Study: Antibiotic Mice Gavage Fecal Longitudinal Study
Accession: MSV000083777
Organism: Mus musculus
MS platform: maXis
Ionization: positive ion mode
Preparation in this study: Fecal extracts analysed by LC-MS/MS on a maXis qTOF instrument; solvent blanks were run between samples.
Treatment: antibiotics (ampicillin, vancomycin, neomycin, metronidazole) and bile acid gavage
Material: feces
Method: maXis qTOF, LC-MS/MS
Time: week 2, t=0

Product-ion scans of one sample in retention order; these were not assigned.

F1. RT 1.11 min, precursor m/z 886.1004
strong (>30%): 265.079
medium (5-30%): 149.033 266.083 267.078 644.019
weak (<5%): 145.044 203.073 366.133 384.098 645.025

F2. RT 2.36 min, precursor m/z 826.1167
strong (>30%): 188.070 622.028
medium (5-30%): 138.053 186.076 189.071 204.087 205.095 623.034
weak (<5%): 159.096 274.093 366.140 624.034

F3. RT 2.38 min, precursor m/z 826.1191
strong (>30%): 188.070 622.029
medium (5-30%): 189.073 204.085 205.097 274.091 623.029
weak (<5%): 138.057 146.059 186.078 206.097 366.137

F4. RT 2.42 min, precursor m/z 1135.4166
strong (>30%): 204.087 274.092 292.101 366.138 657.237
medium (5-30%): 168.067 186.077 205.093 275.096 293.106 367.143 454.166 528.193 569.229 658.240 659.244 819.269 1077.443 1078.397
weak (<5%): 121.030 188.075 228.086 274.021 281.115 284.075 294.106 368.142 430.232 454.108 455.164 541.174 692.237 860.290 883.848 985.021 1027.396

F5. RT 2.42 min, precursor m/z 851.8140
strong (>30%): 204.086 274.090 292.103 366.139
medium (5-30%): 126.056 138.054 167.038 168.062 186.075 197.044 256.081 274.056 275.096 293.089 294.110 367.141 657.237
weak (<5%): 134.062 136.042 144.062 152.040 204.024 205.091 231.168 232.085 281.121 407.160 535.120 620.243 657.188 833.252

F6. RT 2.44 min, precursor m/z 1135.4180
strong (>30%): 204.088 274.091 292.103 366.139 657.238
medium (5-30%): 205.094 275.096 293.101 367.142 454.153 528.197 658.244 1077.413
weak (<5%): 167.036 197.042 206.090 294.111 368.153 659.243 819.279 1081.385

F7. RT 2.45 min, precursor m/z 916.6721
strong (>30%): 204.086 274.092 292.103 366.137
medium (5-30%): 138.050 163.065 168.066 186.080 205.056 205.094 206.093 275.093 293.107 325.116 367.144 368.145 454.163 528.138 528.190 605.334 803.355 857.289

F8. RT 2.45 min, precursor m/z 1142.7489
strong (>30%): 204.086 274.090 292.101 366.139 657.235
medium (5-30%): 168.069 265.084 275.091 293.101 367.144 401.278 454.168 528.204 569.235 657.115 657.166 658.241 819.295 860.310 965.344 991.699 1018.392 1099.379 1133.947
weak (<5%): 186.082 640.763 652.215 1046.647 1081.590

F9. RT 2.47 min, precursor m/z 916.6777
strong (>30%): 204.086 274.091 292.101 366.136
medium (5-30%): 126.054 163.060 168.065 186.072 188.077 197.040 205.091 256.079 275.099 293.111 325.111 367.137 368.142 454.117 454.159 528.191
weak (<5%): 167.015 167.032 215.050 223.146 232.074 331.075 350.131 382.118 398.203 455.150 529.195 530.189 657.229 690.232 722.285 853.314

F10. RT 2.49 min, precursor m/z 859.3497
strong (>30%): 163.059 204.086 366.138 704.345
medium (5-30%): 145.050 168.067 173.092 186.075 205.088 274.137 325.113 367.140 454.216 501.266 528.190 532.267 690.238 705.345
weak (<5%): 127.039 138.054 431.208 529.191 535.237 535.740 706.343 852.305

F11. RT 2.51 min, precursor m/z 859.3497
strong (>30%): 163.060 204.086 366.140 704.346
medium (5-30%): 145.049 168.065 173.093 186.077 205.089 274.139 325.109 367.144 454.216 501.268 528.194 532.260 533.263 535.240 690.248 705.348 706.357
weak (<5%): 431.213 454.718 502.273 529.196 668.328 852.291

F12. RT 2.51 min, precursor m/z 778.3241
strong (>30%): 163.059 204.086 366.140 704.348
medium (5-30%): 126.059 138.059 145.050 168.067 173.093 186.077 205.089 274.138 325.115 367.137 431.216 501.267 528.190 532.262 705.351 706.340
weak (<5%): 164.065 174.093 454.724 502.259 533.267 705.270

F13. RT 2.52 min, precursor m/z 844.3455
strong (>30%): 204.086 366.138 704.346
medium (5-30%): 127.035 138.058 163.059 168.065 173.093 186.077 205.093 274.138 295.105 325.115 367.139 528.199 532.271 535.740 690.234 705.356
weak (<5%): 174.098 217.144 301.191 303.086 457.164 501.270 528.139 529.193 574.919 660.254 704.255 822.294

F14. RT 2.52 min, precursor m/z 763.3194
strong (>30%): 204.087
medium (5-30%): 138.053 145.049 163.060 168.067 173.092 186.075 205.091 206.092 274.142 366.138 431.216 454.213 501.264 528.195 532.263 704.346 705.346
weak (<5%): 126.055 127.037 164.063 204.038 295.103 325.113 329.183 367.141

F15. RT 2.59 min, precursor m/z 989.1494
strong (>30%): 324.136 368.128
medium (5-30%): 160.042 168.068 174.060 175.087 191.081 204.085 209.091 279.111 307.113 325.140 326.135 366.146 369.129 370.122
weak (<5%): 106.065

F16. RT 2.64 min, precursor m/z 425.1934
strong (>30%): 177.055 214.108 389.167
medium (5-30%): 97.024 112.016 116.072 117.068 128.072 129.054 136.053 144.045 144.086 145.027 146.062 152.072 160.077 166.083 178.054 180.104 194.085 196.094 198.113 201.099 213.121 221.129 228.147 230.138 232.114 234.086 246.087 246.116 250.063 262.124 292.122 315.154 337.143

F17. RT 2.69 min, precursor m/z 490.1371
strong (>30%): 161.060
medium (5-30%): 83.038 107.049 115.057 133.063 162.062 193.086 194.090 201.056 202.053 230.134 239.033 263.090 266.110 309.179
weak (<5%): 84.046 119.026 127.036 136.076 143.064 151.043 158.035 160.041 166.045 171.074 177.044 180.094 190.094 199.110 212.126 215.145 220.149 281.869 286.048 367.146 474.238

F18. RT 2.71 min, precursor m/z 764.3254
strong (>30%): 213.122 324.139
medium (5-30%): 138.051 151.086 160.035 169.095 186.074 191.083 197.070 204.090 214.125 230.096 274.150 279.135 282.142 284.157 293.120 307.113 314.069 325.134 368.128 369.128 408.191 419.072
weak (<5%): 97.030 150.056 192.110 207.077 216.089 273.111 280.129 299.117 301.158 311.126 312.157 514.227

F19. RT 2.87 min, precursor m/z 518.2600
strong (>30%): 181.097 209.092 213.124 310.171
medium (5-30%): 116.072 124.031 126.058 130.048 146.055 149.119 174.055 176.067 178.055 182.099 202.026 206.087 210.087 212.126 214.129 242.105 249.168 267.151 282.072 289.058 299.130 306.154 311.177 321.119 322.200 446.141
weak (<5%): 123.044 196.141 199.083 208.106 263.019 383.146

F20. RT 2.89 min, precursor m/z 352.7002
strong (>30%): 136.062 220.118
medium (5-30%): 101.062 114.094 129.106 137.061 146.060 147.114 148.064 158.089 159.114 175.119 185.084 202.088 202.111 203.113 208.080 213.086 215.139 221.119 259.145 262.106 276.164
weak (<5%): 110.099 116.073 133.043 147.050 159.083 184.038 220.075 226.156 258.129 277.170 287.092 345.171 351.168

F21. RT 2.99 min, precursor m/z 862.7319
strong (>30%): 144.101
medium (5-30%): 82.067 100.077 127.076 145.105 204.085 245.185
weak (<5%): 118.089 162.117 240.083

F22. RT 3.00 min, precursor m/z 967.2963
strong (>30%): 144.102
medium (5-30%): 100.077 118.089 127.077 145.104
weak (<5%): 100.061 117.037 144.058 271.096

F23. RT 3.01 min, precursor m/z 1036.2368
strong (>30%): 144.103 622.032
medium (5-30%): 100.075 145.104 623.036 760.403
weak (<5%): 127.079 247.131 290.072 306.148 366.032 366.147 375.128 442.127 699.189 724.736 725.231 771.281

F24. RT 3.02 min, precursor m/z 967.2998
strong (>30%): 100.075 144.101 350.119 622.037
medium (5-30%): 83.051 86.055 95.045 100.037 106.062 118.089 126.090 145.103 160.045 162.117 163.060 174.056 186.078 204.087 313.075 333.084 337.129 351.117 366.135 395.189 416.215 441.173 623.021 657.224 726.209
weak (<5%): 168.066 183.083 191.046 289.084 918.053

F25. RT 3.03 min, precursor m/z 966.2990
strong (>30%): 350.118 622.027
medium (5-30%): 100.077 106.067 144.102 174.060 333.091 351.116 366.143
weak (<5%): 83.049 118.088 145.102 160.044 162.108 191.071 192.042 204.083 243.132 245.098 350.019 350.073 439.183 467.179 484.133 621.944 623.032 657.245 724.727

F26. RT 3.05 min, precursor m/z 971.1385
strong (>30%): 350.115 622.029
medium (5-30%): 106.066 160.043 174.055 192.047 351.117 623.029
weak (<5%): 191.082 193.051 333.089 352.120

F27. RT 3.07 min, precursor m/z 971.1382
strong (>30%): 350.116 622.031
medium (5-30%): 106.066 160.042 174.054 192.047 351.119 623.031
weak (<5%): 191.081 312.099 333.089 352.117

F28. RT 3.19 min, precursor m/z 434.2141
strong (>30%): 120.079 221.129
medium (5-30%): 86.098 101.067 102.054 116.065 121.083 145.053 147.047 157.100 175.119 176.109 177.057 186.996 188.061 201.120 207.068 213.121 219.152 231.172 239.132 242.101 248.166 249.131 262.152 270.099 271.070 271.091 285.099 285.122 297.127 299.102 312.123 347.138 375.233 376.240

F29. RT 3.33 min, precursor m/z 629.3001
strong (>30%): 213.124
medium (5-30%): 116.071 147.041 181.047 214.131 230.104 301.129 335.087 428.192
weak (<5%): 115.087 160.035 171.110 187.108 190.119 208.059 209.094 215.135 271.156 291.116 301.037 310.182 314.139 324.134 333.084 334.095 335.194 378.072 411.168 429.220 451.206 470.250 473.213 511.242 551.257 574.238 576.221

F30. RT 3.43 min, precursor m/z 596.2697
strong (>30%): 156.076 177.056
medium (5-30%): 110.073 145.008 145.028 167.067 173.067 179.059 207.072 213.125 215.143 219.070 229.156 265.143 267.082 268.090 269.161 336.146 337.068 355.083 366.076 391.086 409.092 421.079 427.096 433.108 439.101 440.110 446.097 449.114 457.110 463.111 469.115 493.118 493.281 505.110
